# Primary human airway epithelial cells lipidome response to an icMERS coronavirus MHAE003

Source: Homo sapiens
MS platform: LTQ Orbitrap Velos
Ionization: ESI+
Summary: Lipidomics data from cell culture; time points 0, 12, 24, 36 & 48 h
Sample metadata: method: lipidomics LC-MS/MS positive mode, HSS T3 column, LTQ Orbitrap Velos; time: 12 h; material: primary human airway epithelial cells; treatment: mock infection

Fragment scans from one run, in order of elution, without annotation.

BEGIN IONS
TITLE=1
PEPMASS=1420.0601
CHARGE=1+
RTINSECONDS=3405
364.4461 19
365.4432 5
390.3206 3
560.8254 4
577.6979 65
578.6963 100
579.7283 57
683.7863 3
693.6403 2
700.7065 31
701.7928 45
702.7924 18
718.7348 47
719.7374 70
720.8129 48
786.8741 3
941.8981 16
942.8818 21
968.3495 2
1195.7438 2
1279.5812 3
1329.1714 3
END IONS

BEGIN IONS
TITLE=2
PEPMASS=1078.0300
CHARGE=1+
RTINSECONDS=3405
393.0182 24
465.4011 33
491.5376 23
503.4405 21
540.0447 30
540.6979 29
556.7806 22
574.7983 100
592.8236 83
594.7554 19
603.7383 24
634.0204 30
639.1249 85
679.8716 43
699.9956 23
715.7216 24
751.9696 30
754.9603 26
772.0138 40
890.1552 39
909.1576 19
917.0498 44
918.8099 24
961.1891 21
1043.0386 37
1046.0322 56
1060.3965 24
1061.1897 29
END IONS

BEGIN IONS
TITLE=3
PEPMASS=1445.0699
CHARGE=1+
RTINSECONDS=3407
337.3217 6
388.4426 3
389.4267 4
390.4294 26
577.7308 100
578.7513 97
579.9064 10
585.7888 4
586.8070 5
708.9500 3
709.7305 2
718.6968 64
719.7147 70
720.6645 5
721.4824 3
724.9253 2
725.8263 6
726.7803 74
727.7646 66
742.7994 3
786.9803 6
787.9446 7
788.8290 10
941.1725 3
966.0249 2
967.1617 5
968.0547 16
1304.3351 2
END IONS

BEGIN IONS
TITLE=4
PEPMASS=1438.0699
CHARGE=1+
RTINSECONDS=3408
577.7052 70
578.7016 100
579.6896 43
718.7615 42
719.7578 65
720.7603 33
786.7876 2
END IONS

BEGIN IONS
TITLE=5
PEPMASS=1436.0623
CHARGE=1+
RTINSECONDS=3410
120.0983 6
121.9380 5
227.8973 6
364.6899 6
476.3128 9
509.9543 7
560.0457 6
568.3166 7
577.5189 100
613.4705 6
927.6831 6
996.2053 6
1054.7582 6
1233.6036 11
1257.7224 7
1263.0464 9
1269.4279 8
1298.1194 10
1322.2504 7
END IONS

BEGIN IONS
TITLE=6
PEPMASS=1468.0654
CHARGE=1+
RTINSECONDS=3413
361.4406 15
364.3064 5
390.4539 28
484.4697 2
577.7335 71
601.7455 11
603.8459 6
609.7958 10
627.7358 22
700.8599 6
718.6593 51
724.7019 5
726.7385 6
732.8174 5
741.7477 2
742.8011 8
744.8256 5
749.0829 2
750.7432 100
768.2195 5
768.8759 14
786.9742 3
965.8795 2
967.0649 19
991.1305 3
END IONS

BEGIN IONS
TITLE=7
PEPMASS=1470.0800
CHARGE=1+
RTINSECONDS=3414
337.3769 4
361.3746 5
577.7479 22
578.7781 23
579.7869 9
585.6875 6
601.8221 4
602.6798 6
603.7233 100
611.9041 11
627.7712 7
628.7517 6
629.8770 4
718.8724 9
719.8339 12
720.6895 4
726.7491 54
727.7516 5
744.0140 10
744.7738 57
745.6167 5
750.8301 19
751.8452 27
752.8667 30
768.8136 7
787.0287 5
968.2059 10
993.1600 13
END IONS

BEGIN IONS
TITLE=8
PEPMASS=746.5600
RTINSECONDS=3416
184.0729 100
185.0764 12
186.0772 4
603.5359 3
604.5355 4
605.5401 38
END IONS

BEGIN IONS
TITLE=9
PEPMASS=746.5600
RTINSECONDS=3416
184.1710 21
185.1545 3
577.7537 2
603.8231 9
604.8092 13
605.7866 100
703.7776 5
END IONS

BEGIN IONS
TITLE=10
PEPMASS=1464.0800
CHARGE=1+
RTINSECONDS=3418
577.7711 48
578.7255 65
579.7709 32
603.7344 53
604.7865 100
605.7413 50
718.7155 24
719.7556 51
720.8240 23
726.9038 2
744.7910 52
745.8189 62
746.8354 45
1252.2246 2
1405.7701 3
END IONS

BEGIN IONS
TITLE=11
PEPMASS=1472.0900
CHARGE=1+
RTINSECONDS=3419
391.4695 16
392.6820 2
579.8718 4
586.7823 4
603.7800 66
604.7902 100
605.8362 39
606.9219 2
709.0034 3
718.7770 3
726.7576 23
727.8815 47
728.8502 24
744.7571 40
745.8146 56
746.8503 29
750.7792 4
752.1206 2
752.8670 4
753.8229 5
755.0218 2
786.9689 2
787.8626 5
788.9767 4
993.2097 7
994.1322 14
995.2551 18
END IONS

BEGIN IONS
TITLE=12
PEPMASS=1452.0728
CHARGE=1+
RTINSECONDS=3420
337.3987 6
388.3967 3
390.4699 28
391.3663 4
578.8608 3
585.7743 8
700.9364 2
708.7521 7
726.7343 100
727.5262 3
734.8984 4
746.0061 2
750.8450 6
751.8527 4
752.8983 5
787.0063 4
787.8077 3
974.4200 2
975.0886 15
END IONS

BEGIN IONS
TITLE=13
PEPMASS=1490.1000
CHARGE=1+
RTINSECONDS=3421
603.7532 76
604.7355 100
605.7433 50
627.7843 2
744.7326 48
745.7667 67
746.7682 36
771.8199 3
END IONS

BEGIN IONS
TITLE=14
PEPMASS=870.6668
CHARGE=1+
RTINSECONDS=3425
184.2075 26
523.7306 3
532.8906 5
549.7765 4
562.0542 6
564.9835 3
630.2781 3
630.9193 4
681.0093 3
683.8441 8
684.9014 10
685.9180 56
718.9100 3
729.9545 4
730.9294 4
749.8665 4
757.9912 10
758.8702 10
770.1438 3
796.8835 3
810.9495 5
811.8530 12
812.8634 100
813.6676 4
814.6914 4
838.9561 3
852.4196 10
853.1526 22
END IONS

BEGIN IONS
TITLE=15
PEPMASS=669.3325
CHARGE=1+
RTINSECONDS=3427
340.1977 24
612.7040 3
613.7336 4
650.9265 21
652.3771 100
END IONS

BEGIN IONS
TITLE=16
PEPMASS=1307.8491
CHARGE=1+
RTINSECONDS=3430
318.3766 9
433.6577 10
664.4436 7
728.7578 11
770.7972 25
772.1061 21
786.8832 56
810.6764 17
811.9189 10
836.8833 16
850.7644 15
855.1295 17
883.0759 15
885.1948 7
888.2280 7
979.4838 17
1015.2114 30
1017.0889 100
1019.4316 7
1088.8021 12
1123.3750 10
1162.5154 14
1175.9706 12
1221.2075 8
1244.3391 7
1257.7540 10
1289.6731 34
1290.3805 47
END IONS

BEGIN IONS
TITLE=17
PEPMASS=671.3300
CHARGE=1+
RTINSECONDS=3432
277.3432 9
340.1889 9
341.1243 3
342.0524 26
539.9930 2
611.7916 3
614.8441 2
652.7810 13
653.8198 26
654.4973 100
655.1058 5
END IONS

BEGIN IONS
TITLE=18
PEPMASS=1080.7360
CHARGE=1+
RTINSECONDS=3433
576.7481 36
594.7756 7
640.6055 3
739.0225 6
756.8158 5
900.9540 11
919.0325 8
1062.1183 4
1063.0300 100
1064.0782 4
END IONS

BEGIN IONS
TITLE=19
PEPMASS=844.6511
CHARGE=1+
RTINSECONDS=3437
104.1068 29
179.1941 3
184.0728 100
196.2349 3
274.7590 3
281.2462 5
295.7778 3
309.2774 6
450.8214 3
603.5026 8
604.5244 7
610.3859 3
659.5880 8
829.8537 4
END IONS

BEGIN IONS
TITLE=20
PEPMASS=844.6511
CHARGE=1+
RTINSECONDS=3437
184.2006 6
556.6893 3
589.7947 4
657.8281 8
658.9155 11
659.7875 100
703.7961 2
786.9594 32
826.8284 8
END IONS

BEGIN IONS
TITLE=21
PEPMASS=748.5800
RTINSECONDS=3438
184.1248 100
604.7694 6
605.7798 23
606.7919 33
607.7769 48
705.7766 9
END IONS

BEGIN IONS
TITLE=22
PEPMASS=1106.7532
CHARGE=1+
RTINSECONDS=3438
249.1859 9
378.2745 8
388.3228 48
398.1597 8
427.6703 22
476.5662 34
503.5950 17
509.5987 23
545.5526 29
546.4768 32
587.6946 9
601.3138 17
602.8755 21
620.9951 41
746.8552 15
790.3615 18
796.9310 12
841.0884 8
896.2236 9
897.4984 9
943.2439 100
960.8811 19
967.3872 12
1032.2242 38
1036.6207 27
1074.9924 15
1089.1167 68
1090.6958 13
END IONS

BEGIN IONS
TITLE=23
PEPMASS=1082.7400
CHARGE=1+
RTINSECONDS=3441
312.3790 2
576.8560 11
577.7882 12
578.8303 12
596.6588 5
738.9387 3
740.8508 5
902.0831 6
903.0251 6
920.1449 4
920.9705 8
971.2021 3
1065.0398 100
1065.9291 4
END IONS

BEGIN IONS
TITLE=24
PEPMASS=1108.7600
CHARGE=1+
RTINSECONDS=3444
309.7846 6
318.9716 5
337.1843 12
366.7581 10
372.4262 6
405.4898 8
455.6705 9
482.6870 6
499.3968 10
505.3447 4
506.4716 19
572.1058 5
606.8820 23
642.8141 37
658.4255 5
681.4829 4
734.9417 18
790.7029 16
836.9324 5
949.0175 38
961.0234 7
968.1345 8
995.0394 7
1012.4215 8
1016.6604 4
1057.6943 8
1091.3575 100
1092.1392 51
END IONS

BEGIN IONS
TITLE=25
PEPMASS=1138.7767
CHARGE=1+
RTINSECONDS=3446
309.3681 55
348.2626 41
358.2213 39
377.3541 38
437.5223 22
489.7923 23
510.4155 41
536.4673 39
552.6929 33
556.5975 29
570.0009 100
580.7456 17
606.7826 33
635.0085 21
652.9374 41
655.7566 45
689.6561 24
815.0995 65
911.2052 19
977.0626 81
977.7367 25
979.2159 25
1014.9423 25
1062.9739 71
1095.4425 60
1109.1628 25
1120.9893 21
1122.0137 36
END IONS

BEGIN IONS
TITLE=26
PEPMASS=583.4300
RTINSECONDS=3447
401.2231 2
415.2386 4
471.3013 48
527.3635 100
583.4259 16
END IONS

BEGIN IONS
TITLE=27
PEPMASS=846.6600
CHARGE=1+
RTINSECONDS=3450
184.1344 100
184.7949 12
605.8029 2
659.8998 5
660.8313 4
661.8586 27
787.9374 2
788.9208 2
828.3295 3
828.9813 18
END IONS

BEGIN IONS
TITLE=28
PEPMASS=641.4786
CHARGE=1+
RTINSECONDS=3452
340.2581 3
356.6836 4
359.4340 7
513.5764 2
524.8994 3
529.6917 7
552.9589 4
567.6199 14
568.9726 6
580.9661 3
582.9797 4
583.8544 7
584.7877 8
585.6290 96
599.9528 3
604.8464 4
606.0122 2
608.9346 2
622.8896 61
623.8076 100
624.6031 18
END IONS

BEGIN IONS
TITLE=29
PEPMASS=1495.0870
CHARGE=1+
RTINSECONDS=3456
364.4085 9
585.7709 3
603.7817 39
611.8132 3
627.8654 4
628.7458 11
629.7739 100
708.8221 3
719.8344 3
720.8480 10
721.8207 7
726.7517 27
727.8822 5
734.9628 9
735.8396 6
743.7443 5
744.9154 21
752.8141 24
760.9379 6
761.9404 7
768.8508 9
770.0553 12
770.8030 67
774.9189 6
775.8765 12
776.9662 6
993.0662 15
1355.4751 3
END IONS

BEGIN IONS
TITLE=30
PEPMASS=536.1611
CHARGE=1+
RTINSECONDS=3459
281.1992 19
475.6732 3
477.7009 3
478.8786 2
491.7067 2
499.6887 5
503.3425 34
505.7685 6
517.7328 64
519.1485 100
519.8491 4
END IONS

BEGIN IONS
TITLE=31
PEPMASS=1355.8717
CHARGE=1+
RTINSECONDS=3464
290.0103 4
441.1105 3
442.0837 4
504.2372 3
569.0212 9
569.7935 6
595.6855 3
611.9839 4
621.7833 7
622.7358 3
642.6921 6
666.3043 3
667.0085 14
718.7948 4
771.9683 4
786.9346 100
787.8094 72
788.8218 27
800.9171 5
829.0536 5
867.2559 4
868.1498 3
991.0682 12
1152.0969 3
1153.1783 17
1194.4735 3
1211.8370 3
1334.1465 4
END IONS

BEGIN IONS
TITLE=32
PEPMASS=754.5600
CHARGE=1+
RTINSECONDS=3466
363.4341 16
364.4350 29
365.4077 19
389.4659 2
390.4254 65
391.4205 100
392.3954 58
613.8015 3
735.7898 3
736.7853 37
END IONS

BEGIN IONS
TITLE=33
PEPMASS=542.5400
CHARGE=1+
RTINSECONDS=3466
95.0857 3
256.2625 7
257.2659 9
258.2696 5
266.2836 8
267.2870 14
268.2899 7
284.2942 15
285.2976 27
286.3006 14
302.3048 4
303.3072 5
304.3099 3
506.5198 6
522.5229 3
523.5255 6
524.5300 100
END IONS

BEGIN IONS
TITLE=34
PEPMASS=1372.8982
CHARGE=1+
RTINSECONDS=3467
586.7179 8
628.7870 3
720.9835 4
735.8704 3
744.9838 5
760.7919 7
786.2295 3
786.9513 21
787.8279 100
788.8667 77
790.0294 17
790.9117 4
804.9606 2
806.9441 16
807.8611 11
843.9805 3
890.6248 2
1090.2457 2
1142.1420 3
1188.3036 5
1228.6274 2
1246.6823 2
1353.9974 8
1357.9323 6
END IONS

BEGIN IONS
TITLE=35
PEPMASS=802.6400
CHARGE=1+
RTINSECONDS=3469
184.1455 100
185.0799 22
186.1223 10
271.3338 2
390.4648 2
413.4959 4
453.5276 21
471.5710 4
499.4527 27
501.5558 4
517.5182 2
603.7683 11
605.9103 5
617.7412 19
618.7352 2
661.7974 25
690.8818 4
728.9191 2
730.8176 2
741.2642 5
741.8759 12
744.1598 12
744.8949 83
745.8793 2
784.8400 46
786.0007 3
END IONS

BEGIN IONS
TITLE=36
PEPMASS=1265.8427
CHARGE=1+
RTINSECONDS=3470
310.1810 23
465.5243 48
537.5281 34
587.7109 30
605.7231 41
689.7512 24
745.1027 28
802.6820 46
812.2179 29
856.8844 65
928.9485 43
974.0845 22
975.1141 30
984.1930 28
1001.8082 39
1042.0791 68
1083.3309 42
1103.0046 38
1125.2119 24
1126.9967 47
1153.4716 26
1154.4247 37
1157.6284 28
1199.0577 37
1206.4510 51
1208.4833 26
1221.2350 33
1248.5703 100
END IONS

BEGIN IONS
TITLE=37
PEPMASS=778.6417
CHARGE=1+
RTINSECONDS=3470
109.1010 3
121.1003 2
123.1167 2
124.9998 4
184.0728 100
185.0765 30
186.0773 23
187.0806 5
218.0578 2
265.2524 3
END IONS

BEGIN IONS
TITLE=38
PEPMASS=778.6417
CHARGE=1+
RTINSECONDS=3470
184.1232 13
185.1116 5
186.1678 3
593.7179 5
611.7798 2
619.8184 3
623.6862 6
636.7471 4
637.8011 100
638.8007 2
691.8413 4
720.8905 8
735.8442 4
743.8782 3
760.2145 4
760.9869 12
END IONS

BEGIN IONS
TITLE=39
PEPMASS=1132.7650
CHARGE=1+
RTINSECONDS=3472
265.1130 36
427.5211 12
447.6549 25
510.0732 15
519.6219 9
555.5430 16
572.4954 19
600.7589 17
601.7014 9
611.0020 9
616.8365 28
629.0422 64
635.7957 20
646.8303 15
653.7941 21
809.1045 30
825.2808 15
880.2102 9
886.6227 14
971.1104 87
1020.4739 17
1021.3049 100
1055.4137 11
1073.3058 11
1087.4716 28
1093.2986 12
1098.7872 13
1115.2872 84
END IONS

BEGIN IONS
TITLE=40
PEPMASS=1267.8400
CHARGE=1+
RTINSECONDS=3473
468.0380 14
480.5716 7
613.4517 17
641.7775 41
656.0933 25
663.6101 19
667.7112 9
679.0833 18
691.7769 26
731.8159 20
738.5932 8
744.9885 100
765.6927 14
826.7638 12
888.6293 25
962.2781 24
977.2054 29
987.2128 27
1055.8844 13
1064.5941 9
1155.2708 28
1164.4615 14
1206.3053 30
1215.0508 27
1238.4181 29
1239.1375 20
1250.6064 91
1260.6486 7
END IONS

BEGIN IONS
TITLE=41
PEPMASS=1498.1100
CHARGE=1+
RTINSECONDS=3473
106.9069 6
108.9131 6
134.0299 6
184.0729 100
185.0769 21
186.0779 9
243.7741 6
302.7634 7
315.7064 7
410.0983 6
458.3693 6
487.1676 6
494.3426 7
516.0786 7
566.5880 6
567.7661 7
569.5162 7
604.5278 7
613.5680 7
627.6509 7
646.1878 6
741.8671 6
876.2555 7
901.2030 7
938.9325 6
1079.5210 8
1233.5383 7
1297.7678 14
END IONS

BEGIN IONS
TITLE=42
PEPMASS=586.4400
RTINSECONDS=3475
172.1691 7
296.3306 25
297.3341 32
299.3179 12
300.3218 11
381.4290 7
395.4437 14
426.4306 10
427.4326 29
428.4370 12
440.4466 9
441.4493 33
442.4532 13
455.4636 20
469.4804 10
473.3154 27
474.3203 94
483.4942 7
497.5102 10
511.5276 12
525.5410 13
529.3787 12
530.3830 100
539.5591 17
540.5647 8
567.5890 44
568.5970 14
586.4449 30
END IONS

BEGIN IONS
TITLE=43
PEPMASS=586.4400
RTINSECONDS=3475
409.6750 3
469.7194 3
473.4982 3
474.4926 7
497.7680 2
511.7367 2
525.7552 4
529.6081 19
530.5394 100
531.3127 5
539.7384 4
567.7875 39
568.7648 15
END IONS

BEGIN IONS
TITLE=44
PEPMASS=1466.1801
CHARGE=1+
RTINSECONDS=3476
720.8364 100
721.8642 81
722.8248 14
734.8918 11
735.8625 10
744.8645 45
745.8671 50
746.8754 40
747.8947 3
758.8387 9
759.8744 9
760.8654 7
903.9601 5
904.9480 4
928.0332 5
929.0054 9
930.0426 3
1406.5978 6
1407.6250 3
END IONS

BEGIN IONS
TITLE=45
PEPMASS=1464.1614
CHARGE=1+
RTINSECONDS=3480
718.7955 7
719.9043 8
720.8109 100
721.6857 2
734.8307 11
744.7843 72
745.8795 6
746.8564 7
758.8033 15
903.9995 4
927.8717 8
1405.3947 6
END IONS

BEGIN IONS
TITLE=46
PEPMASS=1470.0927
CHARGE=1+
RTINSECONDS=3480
364.3813 20
365.3388 7
585.8446 3
586.7155 6
603.7314 100
604.7548 87
605.8004 4
629.9399 8
630.8669 6
709.8433 2
721.8067 6
722.7953 6
723.9314 5
726.8086 49
727.8410 37
736.0068 3
744.7852 80
745.8038 66
746.9622 11
747.8856 3
748.8522 7
749.8485 3
750.8621 5
752.7411 4
771.8779 6
795.9059 3
967.0084 7
968.1930 21
END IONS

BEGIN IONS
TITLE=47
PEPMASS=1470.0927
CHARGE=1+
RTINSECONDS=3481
363.4403 4
364.4277 11
585.7121 3
603.7310 100
629.8336 6
720.8647 4
721.8357 12
722.8868 14
723.9011 5
726.6686 40
735.9464 2
744.7164 58
745.7153 2
746.8615 5
747.8268 13
748.8583 11
749.7994 7
762.8468 4
966.4611 2
967.1648 14
END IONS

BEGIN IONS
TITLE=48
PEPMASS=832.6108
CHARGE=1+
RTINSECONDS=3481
228.1635 3
246.1855 100
494.4881 49
566.5963 4
814.8815 13
END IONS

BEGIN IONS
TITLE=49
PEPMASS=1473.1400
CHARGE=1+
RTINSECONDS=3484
363.4228 6
504.7562 6
561.8799 8
585.7766 9
586.6424 9
603.9591 59
604.7701 74
605.7374 90
606.7639 27
629.7662 14
630.9572 6
637.9432 6
726.8184 37
727.8808 48
728.9091 41
729.9812 19
744.8604 54
745.8099 59
746.7784 100
747.8250 42
770.8329 11
771.8688 8
967.9933 7
969.2549 13
970.2719 10
1017.2236 6
1182.5474 12
1454.6179 10
END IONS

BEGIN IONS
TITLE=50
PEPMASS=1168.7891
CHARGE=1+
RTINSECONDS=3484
290.3227 6
420.4763 4
434.4371 4
509.8700 4
584.7388 71
585.8475 6
593.7053 10
605.8528 12
664.9838 20
682.9681 100
715.8574 7
761.0698 17
801.9174 12
808.9004 30
825.8418 5
845.0297 22
866.2197 4
894.9199 6
922.9310 4
971.1052 7
984.0223 10
985.4791 7
1007.1515 49
1045.8784 4
1109.3966 6
1115.4086 8
1119.1445 5
1151.1266 46
END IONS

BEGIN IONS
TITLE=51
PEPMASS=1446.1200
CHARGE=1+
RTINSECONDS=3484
364.4379 6
577.7645 7
578.7225 7
579.7473 4
603.8066 3
628.7834 4
629.7631 100
630.7230 5
631.8615 2
676.8349 16
718.8033 2
720.8540 9
727.0009 3
727.8628 3
728.7870 3
744.7429 4
745.9418 3
769.8543 14
770.8117 84
771.8359 3
993.0912 12
END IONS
